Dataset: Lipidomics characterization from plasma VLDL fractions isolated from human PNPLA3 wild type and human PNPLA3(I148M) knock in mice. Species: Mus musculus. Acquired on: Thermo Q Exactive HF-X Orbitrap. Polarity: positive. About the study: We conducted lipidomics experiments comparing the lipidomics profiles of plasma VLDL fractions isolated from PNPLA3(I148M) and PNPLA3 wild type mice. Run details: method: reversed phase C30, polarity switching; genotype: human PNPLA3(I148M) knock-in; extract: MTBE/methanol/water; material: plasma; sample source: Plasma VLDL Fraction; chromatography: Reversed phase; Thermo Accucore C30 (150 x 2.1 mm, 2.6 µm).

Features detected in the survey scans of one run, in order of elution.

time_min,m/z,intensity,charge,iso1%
18.45,373.1834,1.5e5,-,-
18.45,541.4512,1.1e5,-,-
18.46,1052.9481,2.1e5,-,-
18.46,1011.9175,2.0e5,1,90
18.48,320.2560,1.2e5,-,-
18.48,228.1170,1.1e5,-,-
18.48,667.6630,9.6e4,-,-
18.49,408.3326,1.8e5,-,-
18.49,315.1227,1.3e5,-,-
18.49,215.1391,1.2e5,-,-
18.49,381.3406,1.2e5,-,-
18.49,785.6883,1.1e5,-,-
18.51,536.5232,1.6e5,-,-
18.51,214.1803,1.6e5,-,-
18.51,499.4041,1.2e5,-,-
18.51,703.5403,1.1e5,-,-
18.51,222.1714,1.1e5,-,-
18.52,293.1722,1.3e5,-,-
18.52,430.3646,1.2e5,-,-
18.52,510.4030,1.2e5,-,-
18.52,216.1457,1.1e5,-,-
18.54,218.1082,1.6e5,-,-
18.54,513.4201,1.5e5,-,-
18.55,271.1766,1.4e5,-,-
18.57,297.2036,1.5e5,-,-
18.57,279.1578,1.2e5,-,-
18.57,766.7178,1.0e5,-,-
18.58,224.9531,1.3e5,-,-
18.58,251.1254,1.1e5,-,-
18.59,321.2038,1.1e5,-,-
18.59,220.9347,1.1e5,-,-
18.61,272.9698,1.6e5,-,-
18.61,365.1926,1.5e5,-,-
18.61,338.1080,1.4e5,-,-
18.61,341.2300,1.3e5,-,-
18.61,305.1573,1.1e5,-,-
18.62,264.1812,1.2e5,-,-
18.62,215.1390,1.0e5,-,-
18.64,321.2645,1.6e5,-,-
18.64,302.2339,1.3e5,-,-
18.64,262.0503,1.1e5,-,-
18.65,1017.8941,1.6e5,-,-
18.65,740.7010,1.2e5,-,-
18.67,385.2928,2.4e5,-,-
18.67,229.1914,1.2e5,-,-
18.67,240.1809,1.1e5,-,-
18.67,243.1817,9.7e4,-,-
18.68,995.9124,1.4e5,-,-
18.68,661.6614,1.3e5,-,-
18.68,240.1081,1.1e5,-,-
18.70,258.1561,1.3e5,-,-
18.70,392.2881,1.3e5,-,-
18.70,476.3069,1.2e5,-,-
18.70,281.2336,1.1e5,-,-
18.70,267.1930,1.1e5,-,-
18.70,675.6593,1.0e5,-,-
18.71,606.6023,1.5e5,-,-
18.71,207.1494,1.3e5,-,-
18.71,343.1539,1.2e5,-,-
18.73,429.3190,1.7e5,-,-
18.73,293.2088,1.5e5,-,-
18.73,210.1700,1.5e5,-,-
18.73,647.6277,1.4e5,-,-
18.73,210.0852,1.1e5,-,-
18.76,343.2459,1.5e5,-,-
18.76,240.1532,1.1e5,-,-
18.77,378.3213,1.4e5,-,-
18.77,679.6353,1.4e5,-,-
18.77,259.1519,1.2e5,-,-
18.77,550.5391,1.1e5,-,-
18.80,647.5597,1.9e5,-,-
18.80,372.2803,1.9e5,-,-
18.80,311.1447,1.5e5,-,-
18.80,289.1166,1.0e5,-,-
18.81,333.2399,1.5e5,-,-
18.81,266.1476,1.4e5,-,-
18.81,258.1561,1.3e5,-,-
18.81,351.2141,1.1e5,-,-
18.83,323.1828,1.8e5,-,-
18.83,215.1756,1.6e5,-,-
18.83,409.1985,1.6e5,-,-
18.83,814.7153,1.3e5,-,-
18.83,209.1649,1.1e5,-,-
18.83,293.1969,1.0e5,-,-
18.84,759.6741,1.5e5,-,-
18.84,262.1133,1.4e5,-,-
18.84,261.1963,1.3e5,-,-
18.84,337.1381,1.2e5,-,-
18.84,703.5408,1.1e5,-,-
18.84,366.1396,1.1e5,-,-
18.86,293.1723,1.2e5,-,-
18.87,224.1502,1.8e5,-,-
18.87,240.1900,1.3e5,-,-
18.87,296.2076,1.2e5,-,-
18.87,211.1442,1.1e5,-,-
18.89,748.5222,1.4e5,-,-
18.89,522.5084,1.2e5,-,-
18.89,240.1531,1.1e5,-,-
18.90,466.3759,1.2e5,-,-
18.92,429.3190,1.6e5,-,-
18.92,343.2458,1.5e5,-,-
18.92,315.1226,1.4e5,-,-
18.92,413.3241,1.3e5,-,-
18.92,716.5526,1.2e5,-,-
18.92,229.1914,1.2e5,-,-
18.92,267.1440,1.2e5,-,-
18.92,235.1179,1.2e5,-,-
18.93,740.5790,1.8e5,-,-
18.93,760.8638,1.7e5,-,-
18.93,497.4250,1.6e5,-,-
18.93,335.2193,1.5e5,-,-
18.93,637.6251,1.5e5,-,-
18.93,320.2560,1.4e5,-,-
18.93,337.1608,1.3e5,-,-
18.93,228.1458,1.2e5,-,-
18.93,341.1573,1.2e5,-,-
18.93,725.6887,1.0e5,-,-
18.95,212.1759,1.6e5,-,-
18.95,751.6332,1.4e5,-,-
18.95,230.1752,1.3e5,-,-
18.95,339.2141,1.3e5,-,-
18.95,353.2297,1.3e5,-,-
18.95,432.2385,1.3e5,-,-
18.95,270.1560,1.2e5,-,-
18.95,367.1711,1.2e5,-,-
18.95,281.1599,1.2e5,-,-
18.95,295.2245,1.1e5,-,-
18.96,264.1812,1.4e5,-,-
18.96,210.0852,1.3e5,-,-
18.96,281.2336,1.0e5,-,-
18.98,243.0195,1.8e5,-,-
18.98,275.1468,1.4e5,-,-
18.99,801.4950,1.4e5,-,-
18.99,740.7015,1.2e5,-,-
18.99,327.2394,9.1e4,-,-
19.01,321.2397,1.0e5,-,-
19.02,420.3321,1.7e5,-,-
19.02,407.3351,1.3e5,-,-
19.02,201.1236,1.1e5,-,-
19.02,224.1587,1.0e5,-,-
19.03,309.1673,1.2e5,-,-
19.05,222.1350,1.7e5,-,-
19.05,620.5991,1.2e5,-,-
19.05,337.1381,1.1e5,-,-
19.08,562.5760,1.7e5,-,-
19.08,766.7176,1.5e5,-,-
19.08,384.3475,1.4e5,-,-
19.08,228.1457,1.3e5,-,-
19.08,305.1575,1.1e5,-,-
19.08,245.1609,1.1e5,-,-
19.09,309.2036,2.0e5,-,-
19.09,271.1766,1.3e5,-,-
19.09,353.2297,1.1e5,-,-
19.11,313.1984,1.8e5,-,-
19.11,337.1606,1.3e5,-,-
19.11,279.1575,1.3e5,-,-
19.11,338.1081,1.2e5,-,-
19.11,262.0505,1.1e5,-,-
19.11,1071.9399,1.1e5,-,-
19.12,606.6025,1.6e5,-,-
19.12,204.1242,1.5e5,-,-
19.12,341.1572,1.4e5,-,-
19.12,510.4038,1.4e5,-,-
19.12,349.2347,1.1e5,-,-
19.12,267.1931,1.1e5,-,-
19.12,240.1083,1.1e5,-,-
19.15,700.6072,3.4e5,-,-
19.15,216.1596,1.5e5,-,-
19.15,430.3644,1.4e5,-,-
19.15,281.2336,1.3e5,-,-
19.17,302.2337,1.4e5,-,-
19.17,339.2141,1.4e5,-,-
19.17,732.6177,1.3e5,-,-
19.17,335.9784,1.1e5,-,-
19.17,634.6337,1.1e5,-,-
19.18,1017.8947,2.8e5,1,84
19.18,995.9123,2.8e5,1,67
19.18,592.5678,1.8e5,-,-
19.18,246.1205,1.5e5,-,-
19.18,293.1971,1.1e5,-,-
19.20,319.2844,2.0e5,-,-
19.20,261.1963,1.5e5,-,-
19.20,222.1714,1.2e5,-,-
19.20,279.1441,1.1e5,-,-
19.21,278.2691,1.4e5,-,-
19.21,365.1925,1.4e5,-,-
19.21,305.1575,1.1e5,-,-
19.21,256.1908,1.0e5,-,-
19.21,335.2555,1.0e5,-,-
19.22,713.6560,1.6e5,-,-
19.22,216.1457,1.1e5,-,-
19.22,706.5947,1.1e5,-,-
19.22,743.6785,1.0e5,-,-
19.24,297.2036,1.6e5,-,-
19.24,679.6355,1.5e5,-,-
19.24,278.1602,1.4e5,-,-
19.24,660.6098,1.4e5,-,-
19.24,688.5216,1.3e5,-,-
19.24,275.1469,1.2e5,-,-
19.24,723.5202,1.1e5,-,-
